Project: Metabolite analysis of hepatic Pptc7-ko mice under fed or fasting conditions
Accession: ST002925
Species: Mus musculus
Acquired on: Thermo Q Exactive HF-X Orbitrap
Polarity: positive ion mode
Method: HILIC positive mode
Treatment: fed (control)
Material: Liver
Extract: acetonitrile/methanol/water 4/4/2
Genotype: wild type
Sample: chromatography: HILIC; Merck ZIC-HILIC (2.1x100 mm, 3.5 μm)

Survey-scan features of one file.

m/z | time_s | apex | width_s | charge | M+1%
114.0915 | 1392 | 4.5e5 | 15 | - | -
193.1080 | 1392 | 4.1e5 | 31 | - | -
80.9974 | 1392 | 3.9e5 | 6 | - | -
166.0608 | 1392 | 3.5e5 | 20 | - | -
123.9990 | 1393 | 1.2e6 | 7 | - | -
181.1080 | 1393 | 9.7e5 | 21 | - | -
111.0666 | 1393 | 8.7e5 | 16 | - | -
391.2833 | 1393 | 5.0e5 | 15 | 1 | 30
122.9922 | 1393 | 2.8e5 | 3 | - | -
112.0633 | 1394 | 2.8e6 | 18 | - | -
100.0396 | 1394 | 1.8e6 | 9 | - | -
126.0662 | 1394 | 1.0e6 | 30 | - | -
101.0349 | 1394 | 4.7e5 | 15 | - | -
168.0957 | 1395 | 1.3e6 | 16 | - | -
164.1009 | 1396 | 1.3e6 | 20 | - | -
83.0244 | 1396 | 7.6e5 | 15 | - | -
126.0546 | 1396 | 3.2e5 | 7 | - | -
100.0396 | 1396 | 2.1e6 | 3 | - | -
72.0688 | 1397 | 1.2e6 | 14 | - | -
100.0634 | 1398 | 2.7e6 | 13 | - | -
68.0373 | 1398 | 3.0e5 | 17 | - | -
126.0936 | 1398 | 1.5e6 | 13 | - | -
124.4261 | 1398 | 1.5e6 | 3 | - | -
123.7493 | 1398 | 1.4e6 | 3 | - | -
123.1676 | 1399 | 1.2e6 | 3 | - | -
81.0703 | 1399 | 5.3e5 | 15 | - | -
111.0792 | 1399 | 2.8e6 | 26 | 1 | 8
100.0396 | 1399 | 2.3e6 | 4 | - | -
163.0738 | 1399 | 3.7e5 | 10 | - | -
164.0816 | 1399 | 2.9e5 | 21 | - | -
79.0296 | 1400 | 2.9e6 | 13 | - | -
92.0373 | 1400 | 2.6e6 | 27 | - | -
137.0819 | 1400 | 2.4e6 | 10 | - | -
152.0453 | 1400 | 8.6e5 | 11 | - | -
150.0791 | 1400 | 7.6e5 | 7 | - | -
221.1028 | 1400 | 6.4e5 | 14 | - | -
152.1055 | 1400 | 6.4e5 | 14 | - | -
126.0423 | 1400 | 3.9e5 | 22 | - | -
136.0757 | 1400 | 3.5e5 | 33 | - | -
125.0347 | 1400 | 3.3e5 | 55 | - | -
